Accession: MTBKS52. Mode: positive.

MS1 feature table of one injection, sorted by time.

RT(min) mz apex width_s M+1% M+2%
8.39 112.515 1.5e1 6 - -
8.40 141.007 1.2e1 8 - -
8.41 147.057 7.1e0 4 - -
8.41 124.963 3.0e0 6 - -
8.42 172.980 2.1e1 6 - -
8.42 112.962 1.1e1 5 - -
8.43 187.967 1.1e1 6 - -
8.44 128.958 3.3e1 4 - -
8.44 159.966 2.6e1 7 - -
8.45 125.990 5.1e0 6 - -
8.46 112.019 8.1e1 10 - -
8.46 100.513 2.5e1 7 - -
8.46 154.999 2.5e1 4 - -
8.46 113.022 2.1e1 6 - -
8.46 112.539 6.1e0 3 - -
8.47 111.517 1.9e1 6 - -
8.47 265.100 1.5e1 4 - -
8.47 102.100 4.3e0 4 - -
8.48 141.963 6.4e1 9 - -
8.48 172.002 3.5e1 4 - -
8.49 158.010 2.7e1 4 - -
8.49 130.014 1.8e1 4 - -
8.49 286.880 7.1e0 2 - -
8.49 102.084 6.1e0 4 - -
8.50 182.995 2.8e1 6 - -
8.50 143.039 1.1e1 4 - -
8.51 156.971 2.3e1 3 - -
8.52 110.021 5.1e1 9 - -
8.52 143.964 1.8e1 8 - -
8.53 112.024 7.2e1 4 - -
8.54 149.959 1.7e1 5 - -
8.54 113.019 1.5e1 5 - -
8.54 140.997 1.3e1 5 - -
8.55 284.913 8.1e0 4 - -
8.55 157.041 5.1e0 6 - -
8.56 154.983 2.1e1 4 - -
8.56 100.007 5.1e0 3 - -
8.58 119.058 7.2e0 5 - -
8.60 130.008 1.0e1 4 - -
8.60 129.050 9.1e0 5 - -
8.62 101.044 6.3e0 4 - -
8.63 144.990 7.1e0 3 - -
8.63 270.872 4.1e0 3 - -
8.63 249.037 3.0e0 7 - -
8.64 158.005 3.1e1 6 - -
8.64 113.965 3.0e1 7 - -
8.64 131.981 6.8e0 4 - -
8.65 241.886 2.5e1 4 - -
8.67 128.958 3.9e1 6 - -
8.68 113.021 1.6e1 10 - -
8.68 157.038 5.5e0 4 - -
8.68 425.801 3.0e0 4 - -
8.68 156.978 2.4e1 5 - -
8.69 158.009 3.0e1 7 - -
8.70 111.524 3.3e1 8 - -
8.71 113.970 3.4e1 5 - -
8.71 169.990 2.1e1 4 - -
8.71 258.887 1.8e1 5 - -
8.72 100.022 4.3e0 4 - -
8.73 230.257 1.2e1 3 - -
8.73 147.973 1.1e1 3 - -
8.74 129.041 6.1e0 6 - -
8.74 110.532 6.1e0 3 - -
8.74 101.508 5.1e0 3 - -
8.75 184.992 4.9e1 12 - -
8.75 102.103 5.1e0 6 - -
8.78 115.967 1.0e1 4 - -
8.79 165.989 1.0e1 5 - -
8.79 157.058 7.1e0 3 - -
8.79 112.020 8.9e1 14 - -
8.79 141.967 6.3e1 8 - -
8.80 112.960 1.1e1 4 - -
8.81 110.022 5.6e1 16 - -
8.81 102.027 1.7e1 3 - -
8.81 100.027 5.1e0 4 - -
8.82 184.987 3.6e1 4 - -
8.83 241.887 2.4e1 4 - -
8.83 230.245 1.3e1 5 - -
8.83 110.523 1.1e1 7 - -
8.83 210.955 5.1e0 5 - -
8.84 102.089 1.0e1 8 - -
8.84 166.977 4.1e0 3 - -
8.85 139.031 1.0e1 3 - -
8.85 113.967 3.4e1 5 - -
8.85 131.964 8.1e0 5 - -
8.87 153.985 1.4e1 3 - -
8.87 102.042 1.0e1 4 - -
8.88 146.984 8.7e0 2 - -
8.89 208.931 9.1e0 4 - -
8.90 140.959 8.1e0 8 - -
8.90 160.973 8.1e0 3 - -
8.92 171.991 2.6e1 5 - -
8.93 184.992 4.9e1 4 - -
8.93 100.511 2.2e1 4 - -
8.94 117.931 6.1e0 4 - -
8.95 169.977 2.2e1 10 - -
8.95 303.878 1.7e1 4 - -
8.95 142.960 8.0e0 4 - -
8.96 112.018 8.5e1 5 - -
8.96 113.971 3.8e1 6 - -
8.96 154.995 2.6e1 4 - -
8.97 130.007 1.5e1 4 - -
8.97 102.033 1.4e1 4 - -
8.99 110.023 5.3e1 15 - -
8.99 171.997 2.5e1 7 - -
9.02 200.005 1.6e1 4 - -
9.02 101.072 1.2e1 3 - -
9.02 129.050 8.6e0 7 - -
9.03 446.248 7.1e0 5 - -
9.04 130.974 8.3e1 3 - -
9.05 113.018 1.2e1 5 - -
9.05 140.960 7.1e0 5 - -
9.06 222.057 2.6e1 6 - -
9.06 471.269 8.1e0 4 - -
9.07 105.075 5.6e1 16 - -
9.07 468.214 1.0e1 6 - -
9.07 491.065 6.1e0 4 - -
9.08 149.959 1.7e1 5 - -
9.08 119.051 1.2e1 7 - -
9.08 139.014 1.1e1 4 - -
9.09 487.261 2.2e1 6 - -
9.10 184.985 3.9e1 5 - -
9.10 113.969 3.7e1 5 - -
9.11 112.521 1.6e1 7 - -
9.12 404.226 7.4e1 7 - -
9.12 124.956 5.1e0 4 - -
9.13 474.253 3.3e1 9 - -
9.14 111.526 3.2e1 7 - -
9.14 110.520 1.0e1 3 - -
9.16 303.864 1.0e1 5 - -
9.17 112.968 1.0e1 4 - -
9.18 486.105 6.5e1 6 - -
9.18 141.965 6.1e1 7 - -
9.19 110.019 5.3e1 5 - -
9.19 221.058 1.8e1 5 - -
9.20 291.057 8.1e0 4 - -
9.20 114.987 7.1e0 4 - -
9.22 147.057 9.1e0 3 - -
9.23 101.074 2.3e1 4 - -
9.23 139.025 1.8e1 6 - -
9.23 184.984 4.1e1 3 - -
9.23 128.957 3.6e1 3 - -
9.23 110.523 1.4e1 3 - -
9.23 275.884 6.1e0 5 - -
9.24 111.531 1.8e1 4 - -
9.25 100.512 2.6e1 13 - -
9.25 165.066 5.6e0 6 - -
9.26 165.983 1.2e1 3 - -
9.27 130.974 8.4e1 4 - -
9.28 140.998 1.3e1 4 - -
9.30 112.962 1.2e1 4 - -
9.31 186.966 1.0e2 4 - -
9.31 126.969 5.6e0 5 - -
9.32 113.970 4.7e1 4 - -
9.34 303.886 1.7e1 3 - -
9.34 137.981 4.1e0 4 - -
9.35 202.964 5.1e0 3 - -
9.36 110.023 6.0e1 13 - -
9.37 143.957 2.5e1 4 - -
9.37 102.036 1.1e1 5 - -
9.38 130.970 9.3e1 9 - -
9.38 100.514 2.2e1 3 - -
9.39 111.526 2.4e1 4 - -
9.43 102.023 1.5e1 3 - -
9.44 111.523 3.0e1 9 - -
9.44 101.072 1.6e1 9 - -
9.44 139.019 9.6e0 4 - -
9.44 114.970 6.1e0 8 - -
9.44 112.984 5.1e0 5 - -
9.45 141.966 6.9e1 8 - -
9.45 201.011 1.8e1 6 - -
9.45 160.982 7.1e0 4 - -
9.46 145.958 1.4e1 5 - -
9.46 139.024 1.4e1 4 - -
9.46 129.038 1.1e1 6 - -
9.47 173.000 9.3e0 3 - -
9.50 111.526 3.0e1 3 - -
9.50 114.974 9.1e0 3 - -
9.51 100.511 2.7e1 10 - -
9.51 224.995 5.1e0 5 - -
9.51 202.993 4.1e0 3 - -
9.51 110.020 5.5e1 8 - -
9.51 112.524 2.2e1 7 - -
9.53 119.055 6.1e0 5 - -
9.54 190.986 5.5e0 3 - -
9.55 110.023 5.8e1 9 - -
9.56 156.977 2.8e1 4 - -
9.56 117.958 8.1e0 4 - -
9.56 125.973 5.1e0 4 - -
9.56 412.775 4.1e0 5 - -
9.56 143.966 2.5e1 4 - -
9.56 242.876 4.1e0 5 - -
9.57 145.948 1.6e1 3 - -
9.58 141.967 6.7e1 13 - -
9.58 128.955 2.8e1 5 - -
9.58 111.980 1.3e1 5 - -
9.59 171.996 2.5e1 3 - -
9.59 274.872 6.7e0 5 - -
9.59 137.984 5.6e0 2 - -
9.60 147.970 1.1e1 5 - -
9.61 111.525 2.7e1 7 - -
9.61 125.982 6.1e0 3 - -
9.61 111.518 2.3e1 6 - -
9.64 130.972 8.7e1 32 - -
9.64 113.963 3.5e1 5 - -
9.64 101.077 1.3e1 4 - -
9.65 199.990 1.3e1 4 - -
9.66 154.994 2.4e1 5 - -
9.67 184.990 5.7e1 9 - -
9.67 236.961 1.6e1 3 - -
9.67 115.970 1.2e1 6 - -
9.68 172.984 2.2e1 2 - -
9.69 201.019 2.3e1 6 - -
9.70 172.000 2.7e1 6 - -
9.72 101.068 1.4e1 8 - -
9.72 117.960 9.1e0 4 - -
9.72 157.996 2.6e1 5 - -
9.73 100.511 2.7e1 6 - -
9.74 142.995 5.3e0 3 - -
9.75 126.977 7.3e0 5 - -
9.76 110.023 6.8e1 19 - -
9.76 128.958 3.4e1 5 - -
9.76 153.987 1.5e1 7 - -
9.76 109.519 4.1e0 3 - -
9.77 110.517 5.8e0 5 - -
9.78 184.984 3.8e1 5 - -
9.78 113.967 3.2e1 8 - -
9.80 111.979 1.2e1 5 - -
9.81 159.962 2.2e1 4 - -
9.81 119.061 6.1e0 4 - -
9.82 113.018 1.7e1 4 - -
9.83 236.945 1.6e1 6 - -
9.83 201.023 2.3e1 6 - -
9.83 188.972 7.6e0 4 - -
9.84 111.524 3.2e1 13 - -
9.84 109.021 8.1e0 3 - -
9.86 130.012 1.6e1 9 - -
9.87 125.978 1.3e1 3 - -
9.89 117.962 7.2e0 3 - -
9.90 184.994 5.2e1 4 - -
9.90 159.970 2.4e1 6 - -
9.90 140.994 2.4e1 3 - -
9.92 113.968 3.4e1 15 - -
9.92 101.083 1.5e1 2 - -
9.92 109.530 8.1e0 5 - -
9.94 112.017 9.2e1 6 - -
9.94 141.959 4.3e1 3 - -
9.95 201.011 1.5e1 3 - -
9.96 282.911 1.3e1 4 - -
9.97 101.519 7.1e0 6 - -
9.98 145.944 1.3e1 3 - -
9.99 284.896 1.0e1 2 - -
10.00 101.071 2.1e1 10 - -
10.00 102.511 5.1e0 11 - -
10.00 110.022 6.0e1 28 - -
10.00 100.513 2.9e1 17 - -
10.00 112.968 1.2e1 3 - -
10.01 147.062 5.1e0 3 - -
10.02 460.257 1.4e1 6 - -
10.04 112.521 1.8e1 7 - -
10.05 202.963 4.4e0 2 - -
10.05 115.970 1.1e1 5 - -
10.06 145.955 2.0e1 5 - -
10.07 142.983 1.5e1 4 - -
10.07 200.010 8.5e0 6 - -
10.07 114.978 6.1e0 6 - -
10.08 184.992 6.1e1 6 - -
10.09 172.000 2.0e1 5 - -
10.10 274.892 6.3e0 4 - -
10.10 126.968 6.1e0 5 - -
10.11 101.044 7.1e0 4 - -
10.12 113.020 2.1e1 9 - -
10.12 112.516 1.3e1 3 - -
10.12 1033.550 5.1e0 4 - -
10.13 234.980 4.1e0 4 - -
10.15 129.040 6.1e0 3 - -
10.16 100.512 3.3e1 4 12 -
10.16 112.518 1.8e1 3 - -
10.17 241.881 2.2e1 6 - -
10.18 201.019 1.6e1 6 - -
10.18 139.029 1.5e1 6 - -
10.18 115.974 1.0e1 3 - -
10.18 144.984 7.1e0 5 - -
10.19 182.988 4.1e1 3 - -
10.22 147.987 7.1e0 4 - -
10.22 153.979 1.3e1 4 - -
10.24 113.969 4.2e1 5 - -
10.26 497.325 5.1e0 5 - -
10.27 125.959 4.1e0 4 - -
10.28 101.507 4.2e0 3 - -
10.29 101.068 1.6e1 3 - -
10.30 100.513 3.7e1 7 - -
10.30 139.022 9.5e0 7 - -
10.31 112.526 1.9e1 5 - -
10.31 1032.545 1.2e1 7 - -
10.32 130.971 6.7e1 8 - -
10.32 142.985 7.1e0 4 - -
10.33 145.957 1.3e1 5 - -
10.33 113.021 2.4e1 4 - -
10.33 102.089 6.1e0 5 - -
10.34 114.982 6.1e0 11 - -
10.35 381.267 6.5e1 7 - -
10.35 213.139 6.4e0 6 - -
10.36 111.520 3.0e1 3 - -
10.37 126.974 9.1e0 6 - -
10.38 113.969 3.9e1 10 - -
10.39 144.985 6.1e0 5 - -
10.40 143.029 6.6e0 5 - -
10.41 143.966 3.2e1 10 - -
10.42 111.525 4.3e1 15 - -
10.43 201.006 1.4e1 5 - -
10.43 221.073 6.1e0 6 - -
10.44 346.312 1.5e1 3 - -
10.44 184.997 7.3e1 4 - -
10.44 203.037 8.3e0 2 - -
10.45 188.975 8.1e0 3 - -
10.46 128.949 2.4e1 7 - -
10.49 183.994 1.0e1 3 - -
10.50 128.954 3.3e1 4 - -
10.50 171.997 1.6e1 5 - -
10.50 126.991 3.0e0 4 - -
10.51 144.981 8.1e0 5 - -
10.51 367.121 6.1e0 3 - -
10.52 700.331 1.1e1 3 - -
10.52 110.518 7.8e0 5 - -
10.53 353.268 1.6e1 3 - -
10.53 102.012 9.1e0 3 - -
10.53 147.068 7.1e0 6 - -
10.53 119.063 5.3e0 4 - -
10.54 115.969 1.0e1 4 - -
10.56 112.522 2.3e1 5 - -
10.56 153.983 1.3e1 7 - -
10.56 143.994 6.1e0 4 - -
10.56 144.984 5.1e0 3 - -
10.57 130.974 4.8e1 5 - -
10.58 518.343 4.5e1 4 - -
10.58 143.962 3.6e1 5 - -
10.59 141.015 1.5e1 3 - -
10.60 147.965 1.6e1 6 - -
10.62 109.027 6.1e0 7 - -
10.62 167.012 5.1e0 5 - -
10.63 110.020 5.4e1 6 - -
10.64 172.981 1.9e1 7 - -
10.64 102.039 9.0e0 4 - -
10.65 102.089 5.1e0 3 - -
10.65 111.794 3.0e0 4 - -
10.67 184.989 5.5e1 6 - -
10.67 183.996 5.1e0 3 - -
10.68 128.953 2.5e1 6 - -
10.68 112.522 2.2e1 5 - -
10.69 130.975 5.7e1 5 - -
10.69 101.079 2.3e1 4 - -
10.69 130.006 1.3e1 4 - -
10.71 172.975 1.8e1 4 - -
10.71 153.992 1.6e1 6 - -
10.72 141.000 2.1e1 5 - -
10.72 178.999 4.1e0 3 - -
10.73 113.967 3.5e1 6 - -
10.73 137.986 5.1e0 3 - -
10.76 113.970 3.9e1 6 - -
10.76 102.102 7.5e0 5 - -
10.77 182.993 4.3e1 5 - -
10.77 154.986 2.1e1 5 - -
10.78 141.967 6.7e1 17 - -
10.78 115.970 1.3e1 3 - -
10.78 102.039 1.1e1 3 - -
10.79 128.957 2.9e1 7 - -
10.80 140.955 9.1e0 4 - -
10.80 101.013 7.1e0 5 - -
10.81 112.526 2.1e1 5 - -
10.81 172.978 1.7e1 5 - -
10.81 201.000 1.1e1 4 - -
10.81 144.972 8.1e0 8 - -
10.82 184.994 6.7e1 5 - -
10.83 156.962 1.4e1 4 - -
10.85 221.049 4.8e0 5 - -
10.85 102.507 4.1e0 4 - -
10.86 518.337 2.4e1 8 - -
10.86 154.997 2.2e1 3 - -
10.86 223.994 1.6e1 5 - -
10.87 130.971 5.1e1 10 - -
10.89 141.969 6.2e1 10 - -
10.90 149.957 1.6e1 4 - -
10.91 113.971 4.2e1 3 - -
10.91 119.054 1.0e1 4 - -
10.92 111.525 4.4e1 8 - -
10.92 113.018 2.3e1 13 - -
10.92 172.990 1.6e1 3 - -
10.92 147.966 1.0e1 4 - -
10.92 282.922 1.0e1 5 - -
10.93 140.995 2.0e1 4 - -
10.94 159.974 1.8e1 6 - -
10.95 165.990 1.4e1 7 - -
10.97 100.512 3.6e1 40 - -
10.99 100.509 3.3e1 5 - -
11.00 102.511 7.1e0 7 - -
11.01 101.076 2.2e1 5 - -
11.01 284.937 7.1e0 6 - -
11.02 113.020 2.4e1 6 - -
11.02 130.007 1.1e1 2 - -
